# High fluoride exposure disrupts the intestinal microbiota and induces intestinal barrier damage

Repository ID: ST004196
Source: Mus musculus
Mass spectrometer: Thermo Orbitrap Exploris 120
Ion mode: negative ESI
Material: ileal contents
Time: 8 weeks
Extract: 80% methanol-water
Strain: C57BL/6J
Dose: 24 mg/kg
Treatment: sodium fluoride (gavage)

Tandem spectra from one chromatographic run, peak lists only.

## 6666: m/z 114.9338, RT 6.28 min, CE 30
peaks = [(97.9310, 1), (99.9256, 10), (114.9338, 100)]

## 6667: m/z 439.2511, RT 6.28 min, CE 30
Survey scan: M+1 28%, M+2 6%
peaks = [(84.9385, 5), (99.9254, 2), (100.9334, 7), (116.9283, 28), (152.9956, 1), (184.1094, 1), (203.0821, 3), (245.9040, 1), (310.2382, 1), (377.2490, 4), (395.2607, 9), (421.2418, 2), (439.2502, 100)]

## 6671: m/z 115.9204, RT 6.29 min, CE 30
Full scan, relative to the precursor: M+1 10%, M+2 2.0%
peaks = [(99.9256, 3), (115.9203, 100)]

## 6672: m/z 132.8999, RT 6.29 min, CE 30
peaks = [(100.9333, 22), (115.9204, 100), (116.9202, 3), (132.9001, 28)]

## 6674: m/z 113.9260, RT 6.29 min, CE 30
peaks = [(44.9981, 1), (46.0014, 1), (97.9313, 3), (113.9259, 100)]

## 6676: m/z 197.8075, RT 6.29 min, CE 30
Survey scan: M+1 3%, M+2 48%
peaks = [(160.8417, 23), (162.8387, 63), (197.8075, 100)]

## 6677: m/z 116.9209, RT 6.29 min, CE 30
peaks = [(99.9256, 100)]

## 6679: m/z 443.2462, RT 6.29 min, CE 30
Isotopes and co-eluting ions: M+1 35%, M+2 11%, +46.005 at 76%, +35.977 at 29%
peaks = [(123.0164, 1), (126.1278, 1), (180.0667, 3), (222.8675, 1), (359.1523, 100), (359.2107, 2), (360.1530, 4), (427.2150, 58)]

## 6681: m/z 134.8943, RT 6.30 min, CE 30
peaks = [(134.8661, 2), (134.8942, 100), (134.9216, 1)]

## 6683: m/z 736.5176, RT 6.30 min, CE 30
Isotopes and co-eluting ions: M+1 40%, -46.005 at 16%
peaks = [(100.9333, 2), (116.9283, 2), (128.0100, 1), (144.9228, 1), (277.2154, 1), (279.2324, 2), (374.2856, 1), (736.5172, 100)]

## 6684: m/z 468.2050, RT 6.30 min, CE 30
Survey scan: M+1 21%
peaks = [(51.9241, 12), (52.0345, 6), (84.9390, 5), (96.9599, 40), (98.9560, 47), (98.9637, 6), (100.9333, 33), (101.0603, 9), (116.9282, 100), (142.9443, 5), (365.3413, 8), (383.3532, 9), (406.2043, 29), (442.2765, 12)]

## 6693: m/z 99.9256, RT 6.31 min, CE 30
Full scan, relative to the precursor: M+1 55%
peaks = [(75.8979, 1), (83.9314, 2), (99.9256, 100)]

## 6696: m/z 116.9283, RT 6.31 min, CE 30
peaks = [(99.9255, 2), (116.9283, 100)]

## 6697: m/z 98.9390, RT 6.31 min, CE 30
peaks = [(97.9312, 1), (98.9389, 100)]

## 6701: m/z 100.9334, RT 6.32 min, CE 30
peaks = [(99.9258, 1), (100.9333, 100)]

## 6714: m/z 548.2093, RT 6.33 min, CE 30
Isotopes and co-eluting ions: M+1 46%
peaks = [(100.9333, 100), (139.9441, 11), (246.9699, 17), (283.2643, 63), (300.0321, 9), (302.3042, 8), (395.0768, 11), (479.3052, 9), (480.3080, 25), (512.1899, 15), (530.2015, 12)]

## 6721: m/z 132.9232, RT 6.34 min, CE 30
peaks = [(100.9333, 22), (115.9204, 100), (116.9203, 3), (132.9230, 43)]

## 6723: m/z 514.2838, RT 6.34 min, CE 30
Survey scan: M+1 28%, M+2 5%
peaks = [(100.9333, 2), (203.0815, 1), (514.2829, 100)]

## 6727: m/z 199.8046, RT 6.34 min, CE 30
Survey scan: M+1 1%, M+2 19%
peaks = [(99.9258, 3), (162.8387, 46), (164.8357, 40), (199.8045, 100)]

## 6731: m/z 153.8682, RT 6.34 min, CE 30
peaks = [(153.8350, 1), (153.8681, 100), (153.9008, 1)]

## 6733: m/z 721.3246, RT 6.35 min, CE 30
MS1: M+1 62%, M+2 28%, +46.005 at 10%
peaks = [(100.9333, 7), (116.9283, 100), (126.9490, 9), (142.9440, 7), (154.9438, 6), (184.9546, 15), (198.9336, 15), (255.2329, 15), (256.9395, 15), (641.3154, 8), (682.6307, 5), (685.3055, 8), (703.3181, 7), (721.3243, 48)]

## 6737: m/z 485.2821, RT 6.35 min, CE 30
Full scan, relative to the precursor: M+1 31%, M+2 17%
peaks = [(53.9212, 4), (100.9331, 3), (116.9279, 3), (485.2817, 100)]

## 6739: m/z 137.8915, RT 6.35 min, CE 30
peaks = [(93.0345, 1), (137.8915, 100)]

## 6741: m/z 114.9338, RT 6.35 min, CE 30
peaks = [(97.9310, 2), (99.9256, 10), (114.9338, 100)]

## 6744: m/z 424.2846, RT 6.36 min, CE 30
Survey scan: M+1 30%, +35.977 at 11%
peaks = [(82.0033, 5), (91.0552, 30), (92.0586, 9), (100.9329, 6), (106.9279, 5), (147.0449, 15), (148.0487, 13), (164.0713, 100), (165.0746, 75), (166.0764, 26), (390.2995, 15)]

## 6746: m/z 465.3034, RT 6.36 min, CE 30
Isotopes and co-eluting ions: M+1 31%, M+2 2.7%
peaks = [(96.9599, 7), (465.3029, 100)]

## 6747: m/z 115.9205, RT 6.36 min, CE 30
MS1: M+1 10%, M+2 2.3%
peaks = [(99.9256, 3), (115.9204, 100)]

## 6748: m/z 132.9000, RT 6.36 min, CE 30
peaks = [(100.9334, 22), (115.9204, 100), (116.9203, 2), (132.9001, 26)]

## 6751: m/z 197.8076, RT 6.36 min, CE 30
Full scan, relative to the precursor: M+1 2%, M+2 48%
peaks = [(160.8418, 22), (162.8388, 63), (197.8075, 100)]

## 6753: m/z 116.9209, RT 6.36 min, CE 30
peaks = [(99.9256, 100)]

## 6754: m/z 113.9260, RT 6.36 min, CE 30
peaks = [(44.9980, 1), (46.0014, 1), (97.9311, 3), (113.9260, 100)]

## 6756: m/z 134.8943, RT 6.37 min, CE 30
peaks = [(134.8677, 2), (134.8943, 100), (134.9158, 1), (134.9214, 1)]

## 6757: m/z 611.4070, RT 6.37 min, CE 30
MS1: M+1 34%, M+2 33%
peaks = [(100.9334, 40), (144.9236, 29), (200.8579, 9), (297.2427, 91), (313.2376, 100), (314.2421, 13), (331.2472, 12), (465.3023, 46), (476.2774, 16), (493.2281, 10), (576.0072, 10)]

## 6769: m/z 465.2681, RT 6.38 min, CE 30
peaks = [(96.9599, 100)]

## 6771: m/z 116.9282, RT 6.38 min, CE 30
peaks = [(99.9255, 2), (116.9284, 100)]

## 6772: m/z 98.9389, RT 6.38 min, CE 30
peaks = [(97.9312, 1), (98.9069, 1), (98.9389, 100)]

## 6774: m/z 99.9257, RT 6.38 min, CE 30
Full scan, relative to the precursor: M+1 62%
peaks = [(83.9315, 2), (99.9256, 100)]

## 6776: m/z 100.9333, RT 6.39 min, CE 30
peaks = [(99.9255, 1), (100.9333, 100)]

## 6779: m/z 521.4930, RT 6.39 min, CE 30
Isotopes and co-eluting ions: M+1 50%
peaks = [(57.9447, 4), (78.8807, 1), (116.9284, 1), (165.0064, 1), (349.2920, 1), (496.9986, 1), (521.4925, 100)]

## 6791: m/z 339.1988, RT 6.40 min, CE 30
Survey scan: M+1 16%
peaks = [(338.7609, 1), (339.0901, 1), (339.1126, 1), (339.1982, 100), (339.2839, 1), (339.3111, 1)]

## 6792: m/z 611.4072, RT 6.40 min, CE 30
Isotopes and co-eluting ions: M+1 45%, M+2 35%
peaks = [(84.0455, 22), (100.9336, 26), (116.9285, 23), (134.8943, 25), (144.9226, 21), (154.8956, 16), (177.8451, 23), (200.8600, 16), (310.2737, 21), (340.2863, 82), (340.3304, 14), (341.2908, 33), (435.9461, 16), (465.3028, 100)]

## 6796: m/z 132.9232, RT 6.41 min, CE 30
peaks = [(100.9334, 22), (115.9204, 100), (116.9203, 3), (132.9230, 43)]

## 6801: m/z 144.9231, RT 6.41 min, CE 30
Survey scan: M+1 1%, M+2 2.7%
peaks = [(100.9333, 100), (101.9335, 2), (116.9282, 1), (144.9231, 2)]

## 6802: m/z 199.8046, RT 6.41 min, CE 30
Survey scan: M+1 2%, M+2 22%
peaks = [(49.9887, 1), (97.9316, 1), (99.9255, 3), (162.8387, 51), (164.8357, 45), (199.8045, 100)]

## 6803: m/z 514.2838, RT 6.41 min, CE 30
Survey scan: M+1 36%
peaks = [(61.9882, 1), (85.0801, 1), (100.9334, 1), (102.9332, 1), (116.9281, 1), (125.8728, 3), (155.8842, 1), (405.1051, 16), (406.1066, 2), (478.1316, 1), (479.1381, 1), (514.2832, 100)]

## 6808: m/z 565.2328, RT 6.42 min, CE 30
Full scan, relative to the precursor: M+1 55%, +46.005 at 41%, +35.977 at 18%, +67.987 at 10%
peaks = [(100.9334, 31), (116.9282, 38), (128.9284, 6), (156.9231, 16), (180.8901, 100), (241.9911, 7), (356.1684, 4), (390.1735, 15), (402.1736, 5), (419.3052, 4), (485.2727, 4), (503.2363, 8), (529.2143, 4), (565.2330, 14)]

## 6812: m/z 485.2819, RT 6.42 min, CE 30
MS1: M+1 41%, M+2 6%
peaks = [(53.9212, 4), (100.9337, 3), (116.9282, 3), (160.8415, 2), (485.2818, 100)]

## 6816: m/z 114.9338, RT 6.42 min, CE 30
peaks = [(97.9309, 2), (99.9256, 11), (114.9338, 100)]

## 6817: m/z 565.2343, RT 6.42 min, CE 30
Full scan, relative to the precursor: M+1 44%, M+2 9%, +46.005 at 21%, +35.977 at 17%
peaks = [(100.9334, 36), (116.9282, 38), (128.9286, 4), (156.9232, 19), (180.8901, 100), (239.9750, 5), (241.9911, 8), (390.1736, 16), (402.1719, 6), (419.3029, 5), (485.2776, 4), (503.2353, 8), (547.2270, 4), (565.2298, 18)]

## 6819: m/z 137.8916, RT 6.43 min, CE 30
peaks = [(54.0561, 1), (66.9105, 1), (92.9664, 1), (93.0342, 1), (123.9892, 1), (137.8914, 100)]

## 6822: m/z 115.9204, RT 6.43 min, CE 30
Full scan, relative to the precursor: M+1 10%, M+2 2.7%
peaks = [(99.9256, 3), (115.9203, 100)]

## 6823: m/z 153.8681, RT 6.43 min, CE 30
peaks = [(71.0994, 1), (153.8682, 100)]

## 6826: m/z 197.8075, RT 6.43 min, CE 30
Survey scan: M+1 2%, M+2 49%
peaks = [(160.8417, 24), (162.8387, 65), (197.8075, 100)]

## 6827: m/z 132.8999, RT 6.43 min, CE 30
peaks = [(100.9334, 22), (115.9204, 100), (116.9204, 3), (132.9004, 16)]

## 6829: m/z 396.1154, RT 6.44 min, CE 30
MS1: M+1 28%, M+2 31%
peaks = [(99.9258, 9), (103.9125, 26), (116.9286, 3), (118.8995, 100), (119.9072, 13), (130.0865, 2), (135.9022, 14), (152.9947, 2), (161.9180, 2), (177.9151, 2), (183.8134, 2), (316.1490, 2), (360.1387, 44), (396.1158, 41)]

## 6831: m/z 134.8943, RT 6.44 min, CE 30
peaks = [(117.9176, 1), (134.8943, 100)]

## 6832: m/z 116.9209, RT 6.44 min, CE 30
peaks = [(99.9258, 100)]

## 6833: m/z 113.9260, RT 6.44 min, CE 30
peaks = [(44.9981, 1), (46.0014, 1), (97.9310, 3), (113.9259, 100)]

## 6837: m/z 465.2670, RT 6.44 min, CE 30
peaks = [(96.9599, 100), (116.9284, 10), (203.0822, 9)]

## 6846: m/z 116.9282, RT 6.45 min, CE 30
peaks = [(99.9256, 2), (116.9284, 100)]

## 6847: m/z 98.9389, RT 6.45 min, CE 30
peaks = [(97.9310, 1), (98.9389, 100)]

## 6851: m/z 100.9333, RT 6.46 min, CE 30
peaks = [(99.9256, 1), (100.9334, 100)]

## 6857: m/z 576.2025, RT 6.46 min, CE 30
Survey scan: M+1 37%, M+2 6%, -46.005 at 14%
peaks = [(78.9589, 61), (100.9333, 36), (116.9283, 31), (236.9254, 58), (279.2319, 39), (402.2394, 58), (466.1432, 28), (467.1526, 33), (468.1599, 76), (485.1627, 98), (528.1817, 28), (540.1735, 81), (558.1917, 30), (576.2042, 100)]

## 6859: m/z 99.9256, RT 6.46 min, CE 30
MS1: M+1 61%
peaks = [(83.9310, 2), (99.9256, 100)]

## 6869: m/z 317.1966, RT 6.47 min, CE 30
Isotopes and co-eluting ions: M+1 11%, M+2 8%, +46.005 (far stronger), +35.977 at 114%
peaks = [(80.9652, 1), (101.9481, 1), (116.9283, 11), (117.9283, 1), (216.8535, 2), (233.1024, 7), (259.1183, 18), (267.2627, 1), (272.7863, 1), (299.7767, 3), (301.1656, 3), (317.1966, 100)]

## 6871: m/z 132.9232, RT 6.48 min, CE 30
peaks = [(100.9334, 22), (115.9204, 100), (116.9203, 3), (132.9230, 44)]

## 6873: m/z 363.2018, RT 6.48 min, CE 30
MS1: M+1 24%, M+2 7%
peaks = [(116.9281, 5), (195.1061, 4), (216.2503, 4), (317.1969, 7), (318.1982, 100)]

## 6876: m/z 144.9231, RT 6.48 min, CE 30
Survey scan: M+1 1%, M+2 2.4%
peaks = [(100.9333, 100), (101.9336, 2), (116.9282, 1), (144.9229, 2)]

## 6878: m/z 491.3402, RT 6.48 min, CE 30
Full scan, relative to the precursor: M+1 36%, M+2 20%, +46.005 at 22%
peaks = [(433.2619, 100), (434.2639, 6), (456.1331, 2)]

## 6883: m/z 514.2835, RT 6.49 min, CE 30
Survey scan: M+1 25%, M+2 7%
peaks = [(80.9705, 1), (125.8730, 1), (405.1058, 2), (514.2832, 100)]

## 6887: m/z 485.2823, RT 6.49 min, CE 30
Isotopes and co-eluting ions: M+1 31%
peaks = [(53.9212, 4), (100.9333, 4), (116.9284, 4), (483.2707, 1), (485.2815, 100)]

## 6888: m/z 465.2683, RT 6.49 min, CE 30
peaks = [(96.9599, 100)]

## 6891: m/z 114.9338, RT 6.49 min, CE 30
peaks = [(97.9309, 2), (99.9256, 10), (114.9338, 100)]

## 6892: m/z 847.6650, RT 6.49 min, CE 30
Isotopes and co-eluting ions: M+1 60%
peaks = [(89.0241, 2), (101.0240, 1), (119.0342, 1), (225.2226, 3), (271.2271, 100), (272.2294, 3), (639.6120, 1)]

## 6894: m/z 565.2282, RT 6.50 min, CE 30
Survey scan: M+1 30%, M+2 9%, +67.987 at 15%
peaks = [(100.9332, 7), (116.9282, 36), (162.8388, 4), (164.8956, 4), (175.1150, 2), (180.8900, 100), (181.8904, 2), (196.8854, 2), (271.2270, 27), (291.1956, 5), (309.2070, 3), (367.3560, 2), (485.2709, 6), (565.2202, 7)]

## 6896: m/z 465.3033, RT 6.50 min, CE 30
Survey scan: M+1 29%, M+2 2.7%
peaks = [(96.9599, 8), (465.3028, 100)]

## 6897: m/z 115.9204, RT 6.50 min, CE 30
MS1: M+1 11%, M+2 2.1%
peaks = [(99.9256, 3), (115.9204, 100)]

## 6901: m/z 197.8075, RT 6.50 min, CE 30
peaks = [(160.8418, 24), (162.8387, 64), (197.8075, 100)]

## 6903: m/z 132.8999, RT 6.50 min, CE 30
peaks = [(100.9333, 23), (115.9204, 100), (116.9204, 3), (132.9001, 30)]

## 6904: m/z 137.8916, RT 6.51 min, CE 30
peaks = [(136.8912, 4), (137.0240, 1), (137.8914, 100), (138.0196, 1)]

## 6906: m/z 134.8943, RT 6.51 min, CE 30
peaks = [(134.8677, 2), (134.8943, 100), (134.9213, 1)]

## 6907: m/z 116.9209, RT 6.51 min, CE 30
peaks = [(99.9256, 100)]

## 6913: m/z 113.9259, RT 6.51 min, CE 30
peaks = [(44.9981, 1), (46.0014, 1), (97.9311, 3), (113.9260, 100)]

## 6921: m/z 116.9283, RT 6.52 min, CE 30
peaks = [(99.9256, 2), (116.9284, 100)]

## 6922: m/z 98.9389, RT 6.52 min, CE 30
peaks = [(97.9310, 1), (98.9389, 100)]

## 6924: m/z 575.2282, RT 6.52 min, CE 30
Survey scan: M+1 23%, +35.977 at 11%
peaks = [(78.9589, 13), (100.9333, 100), (101.9331, 27), (116.9283, 23), (236.9263, 13), (279.2327, 79), (295.2269, 48), (313.2374, 14), (402.2404, 13), (468.1600, 21), (485.1642, 26), (539.2097, 16), (540.1817, 18), (557.2242, 17)]

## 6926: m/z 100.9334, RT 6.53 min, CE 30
peaks = [(99.9257, 1), (100.9333, 100)]

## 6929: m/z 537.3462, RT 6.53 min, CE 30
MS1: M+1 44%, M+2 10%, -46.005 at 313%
peaks = [(61.9883, 37), (78.9276, 8), (80.9653, 9), (100.9334, 15), (116.9282, 24), (139.8353, 9), (339.3255, 28), (340.3287, 34), (433.2614, 100), (455.3167, 24), (456.3098, 9), (487.6996, 9)]

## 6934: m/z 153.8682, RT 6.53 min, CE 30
peaks = [(153.8683, 100)]

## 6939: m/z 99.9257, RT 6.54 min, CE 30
peaks = [(83.9309, 2), (99.9256, 100)]

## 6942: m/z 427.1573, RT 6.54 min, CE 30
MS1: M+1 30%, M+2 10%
peaks = [(84.9385, 7), (99.9256, 67), (100.9334, 100), (114.9491, 3), (116.9283, 32), (126.9491, 9), (142.9444, 5), (157.9305, 4), (158.9385, 5), (220.9909, 6), (239.0006, 6), (391.1369, 5), (409.1470, 4), (427.1570, 15)]
